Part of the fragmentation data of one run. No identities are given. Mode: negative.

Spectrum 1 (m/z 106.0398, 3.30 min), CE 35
(64.0181 11%); (65.0133 13%); (79.0290 1%);
(106.0399 100%)

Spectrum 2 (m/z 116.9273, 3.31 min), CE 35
(57.0333 1%); (71.0490 1%); (73.0284 3%);
(85.0283 14%); (90.0085 1%); (99.9246 20%);
(116.9275 100%)

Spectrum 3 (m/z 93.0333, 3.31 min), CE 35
(61.8896 1%); (65.0133 3%); (65.0385 2%);
(65.9973 1%); (73.0103 3%); (74.9896 1%);
(76.0901 1%); (93.0334 100%)

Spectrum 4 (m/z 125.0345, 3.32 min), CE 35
(54.9045 1%); (55.9870 1%); (67.9847 2%);
(125.0346 100%)

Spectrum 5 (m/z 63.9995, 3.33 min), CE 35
(51.4687 3%); (63.9995 100%)

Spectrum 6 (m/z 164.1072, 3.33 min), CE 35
(56.9946 1%); (61.9871 1%); (66.0085 1%);
(72.9093 1%); (78.9177 1%); (81.0446 1%);
(82.0398 2%); (106.0412 46%); (108.0205 14%);
(120.0444 5%); (121.0287 1%); (122.0543 1%);
(122.0709 1%); (123.0551 1%); (130.1503 1%);
(137.0824 1%); (138.0312 6%); (139.9568 1%);
(149.0087 2%); (164.1073 100%)

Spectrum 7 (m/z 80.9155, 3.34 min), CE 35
(64.0181 2%); (65.0133 7%); (80.9156 100%)

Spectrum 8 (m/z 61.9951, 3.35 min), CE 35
(60.9919 1%); (61.9872 100%); (61.9952 37%)

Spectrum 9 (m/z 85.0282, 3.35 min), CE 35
(55.0177 5%); (57.0333 10%); (66.9104 4%);
(82.9137 5%); (85.0283 100%)

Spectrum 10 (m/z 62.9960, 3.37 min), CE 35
(60.9920 1%); (62.9962 100%)

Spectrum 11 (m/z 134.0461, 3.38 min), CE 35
(65.0132 1%); (92.0242 5%); (107.0351 21%);
(134.0462 100%)

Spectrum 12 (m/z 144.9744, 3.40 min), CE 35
(73.0817 18%); (79.8789 22%); (99.0076 37%);
(99.0804 43%); (99.9660 18%); (100.9244 20%);
(117.8502 18%); (118.0399 100%); (122.0376 20%)

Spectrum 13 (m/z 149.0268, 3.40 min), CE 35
(87.9036 44%); (138.1130 42%); (149.0271 100%)

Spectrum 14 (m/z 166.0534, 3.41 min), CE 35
(79.9561 46%); (80.9640 4%); (166.0535 100%)

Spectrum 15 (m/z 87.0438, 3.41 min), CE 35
(58.3623 1%); (69.9729 1%); (87.0439 100%)

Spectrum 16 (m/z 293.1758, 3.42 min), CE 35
(61.9872 2%); (71.0127 6%); (79.9562 4%);
(96.9589 3%); (188.8382 2%); (192.1152 5%);
(193.1590 4%); (194.1620 2%); (218.0943 2%);
(220.1467 45%); (221.1545 100%); (226.9859 1%);
(236.1054 77%); (237.1127 2%); (247.7402 1%);
(275.7138 1%); (275.9026 1%); (293.1782 26%)

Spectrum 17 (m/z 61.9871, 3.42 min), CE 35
(60.9920 1%); (61.9872 100%); (61.9953 39%)

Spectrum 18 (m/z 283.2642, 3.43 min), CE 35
(214.5154 2%); (283.2643 100%)

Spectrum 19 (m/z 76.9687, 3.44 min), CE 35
(59.9661 3%); (59.9841 2%); (76.9688 100%)

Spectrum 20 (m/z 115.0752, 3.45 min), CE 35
(50.9164 2%); (59.0127 2%); (69.0334 3%);
(71.0127 3%); (71.0490 100%); (73.0397 4%);
(97.0283 15%); (97.9302 6%); (113.1487 2%);
(115.0753 56%)

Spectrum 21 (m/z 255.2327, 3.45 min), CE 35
(255.2329 100%)

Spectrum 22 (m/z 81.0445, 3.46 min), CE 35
(64.0180 6%); (65.0133 19%); (81.0446 100%)

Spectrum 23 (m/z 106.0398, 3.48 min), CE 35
(58.0019 1%); (59.9952 1%); (64.0181 12%);
(65.0133 15%); (67.0891 1%); (72.8869 1%);
(106.0399 100%)

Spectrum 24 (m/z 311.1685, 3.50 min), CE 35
(51.0358 1%); (56.9946 3%); (60.0079 1%);
(69.9507 1%); (79.9562 1%); (146.0949 1%);
(156.1844 1%); (166.0535 3%); (183.0114 17%);
(184.0193 4%); (188.9389 12%); (197.0270 1%);
(204.9127 5%); (206.9500 4%); (220.0857 4%);
(250.9394 1%); (276.7212 1%); (311.1689 100%)

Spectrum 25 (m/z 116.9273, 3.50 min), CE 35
(57.0335 1%); (73.0283 2%); (85.0283 7%);
(90.0086 1%); (99.9247 18%); (116.9275 100%)

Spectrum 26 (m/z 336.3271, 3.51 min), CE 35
(58.0286 4%); (70.0887 1%); (73.1026 2%);
(124.9738 2%); (151.1570 2%); (219.0412 5%);
(219.0543 2%); (261.2642 2%); (274.8814 3%);
(336.3275 100%)

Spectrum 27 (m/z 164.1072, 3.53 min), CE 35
(66.0086 1%); (78.9177 1%); (82.0398 1%);
(106.0413 47%); (107.0447 1%); (108.0205 15%);
(120.0444 4%); (121.0283 1%); (138.0313 6%);
(149.0088 1%); (149.0598 1%); (164.1073 100%)

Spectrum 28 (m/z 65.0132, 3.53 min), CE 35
(64.0055 2%); (64.9690 2%); (65.0133 100%)

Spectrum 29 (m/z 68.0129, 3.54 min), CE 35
(50.0024 44%); (55.0426 2%); (59.5392 2%);
(65.9973 3%); (68.0130 100%)

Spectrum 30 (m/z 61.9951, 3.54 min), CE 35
(60.9920 1%); (61.9872 100%); (61.9952 38%)

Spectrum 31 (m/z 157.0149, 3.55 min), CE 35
(59.0127 1%); (61.9694 1%); (65.0133 2%);
(66.9209 1%); (74.9927 4%); (77.9643 1%);
(78.9721 5%); (79.9799 4%); (90.9702 22%);
(91.0291 2%); (92.0494 13%); (93.0528 56%);
(113.0597 14%); (115.0291 2%); (115.9197 1%);
(116.9276 1%); (130.0401 8%); (134.9722 2%);
(157.0153 100%)

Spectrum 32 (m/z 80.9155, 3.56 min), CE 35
(64.0181 1%); (65.0133 5%); (80.9156 100%)

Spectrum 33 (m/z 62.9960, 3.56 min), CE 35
(62.9962 100%)

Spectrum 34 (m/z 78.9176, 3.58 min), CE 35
(78.9177 100%); (78.9657 2%)

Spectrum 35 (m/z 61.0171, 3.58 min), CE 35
(60.9919 100%)

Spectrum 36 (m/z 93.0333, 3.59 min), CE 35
(65.0134 3%); (65.0385 2%); (65.9975 1%);
(73.0103 3%); (74.9896 1%); (93.0333 100%)

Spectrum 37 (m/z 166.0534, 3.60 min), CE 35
(79.9562 50%); (80.9640 4%); (166.0536 100%)

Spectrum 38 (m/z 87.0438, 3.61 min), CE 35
(50.1964 1%); (51.3030 1%); (55.0990 1%);
(59.2132 1%); (65.2146 1%); (69.6970 1%);
(72.2171 1%); (72.7260 1%); (72.7359 2%);
(73.7695 1%); (77.3705 1%); (87.0440 100%)

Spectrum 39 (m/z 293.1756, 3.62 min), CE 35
(66.9026 1%); (71.0127 6%); (79.9561 2%);
(81.1094 1%); (96.9590 3%); (136.0885 1%);
(146.9652 1%); (177.0917 3%); (192.1152 6%);
(193.1595 3%); (194.1637 2%); (220.1464 41%);
(221.1543 100%); (226.9888 2%); (232.2946 2%);
(236.1052 72%); (288.1404 1%); (293.1778 27%)

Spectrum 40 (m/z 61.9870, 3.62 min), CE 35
(60.9919 1%); (61.9872 100%); (61.9952 41%)

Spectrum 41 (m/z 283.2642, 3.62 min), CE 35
(220.2118 1%); (283.2643 100%)

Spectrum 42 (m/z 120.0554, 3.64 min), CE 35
(54.9913 3%); (61.9871 5%); (65.0132 3%);
(68.8915 3%); (72.9447 3%); (79.0290 4%);
(99.9476 3%); (109.9497 4%); (112.9859 3%);
(120.0556 100%)

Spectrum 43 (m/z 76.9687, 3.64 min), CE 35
(59.9661 3%); (59.9841 2%); (76.9688 100%)

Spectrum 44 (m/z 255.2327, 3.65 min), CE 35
(255.2330 100%)

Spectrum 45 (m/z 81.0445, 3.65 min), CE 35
(64.0181 5%); (65.0133 18%); (81.0446 100%)

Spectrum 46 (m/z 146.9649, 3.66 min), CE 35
(57.9745 3%); (61.9871 100%); (72.9424 2%);
(72.9783 3%); (83.0127 6%); (87.0333 2%);
(106.0280 2%); (110.9275 2%); (119.0242 3%)

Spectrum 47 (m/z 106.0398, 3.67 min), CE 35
(64.0181 11%); (65.0133 14%); (106.0399 100%)

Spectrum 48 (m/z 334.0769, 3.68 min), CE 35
(61.9872 12%); (69.9603 16%); (69.9830 13%);
(72.9809 15%); (100.1031 14%); (101.0233 29%);
(126.8519 14%); (134.0462 100%); (156.0284 50%);
(160.0621 25%); (166.8979 16%); (174.0391 64%);
(188.0032 14%); (188.9391 38%); (215.9595 15%);
(218.0285 21%); (272.0765 82%); (294.9037 23%);
(316.0661 39%)

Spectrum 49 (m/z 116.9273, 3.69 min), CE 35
(73.0283 3%); (85.0283 3%); (99.9246 20%);
(116.9274 100%)

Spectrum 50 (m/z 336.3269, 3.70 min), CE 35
(58.0285 6%); (73.0875 2%); (173.8004 2%);
(216.1819 7%); (216.1953 7%); (260.1519 2%);
(274.8812 2%); (295.1563 2%); (304.8224 2%);
(324.7684 2%); (336.3276 100%)

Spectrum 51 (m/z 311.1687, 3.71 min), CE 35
(53.9289 1%); (56.9946 3%); (60.0079 1%);
(73.0162 1%); (110.0733 1%); (134.0463 2%);
(160.0615 1%); (166.0537 2%); (170.0037 1%);
(183.0115 17%); (184.0193 3%); (188.9388 12%);
(197.0276 1%); (204.9130 5%); (206.9496 4%);
(216.0095 1%); (275.8651 1%); (311.1689 100%)

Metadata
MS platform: Q Exactive
Preparation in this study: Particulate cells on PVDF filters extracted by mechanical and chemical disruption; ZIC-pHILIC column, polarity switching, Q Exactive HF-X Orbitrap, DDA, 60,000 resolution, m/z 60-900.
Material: standard mix of compounds in water
Method: HILIC negative mode DDA
Run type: standard
Sample: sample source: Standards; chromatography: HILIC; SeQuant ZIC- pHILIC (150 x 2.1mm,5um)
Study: Homarine catabolism: Isotope-tracing metabolomics experiments for cruise RC104
Repository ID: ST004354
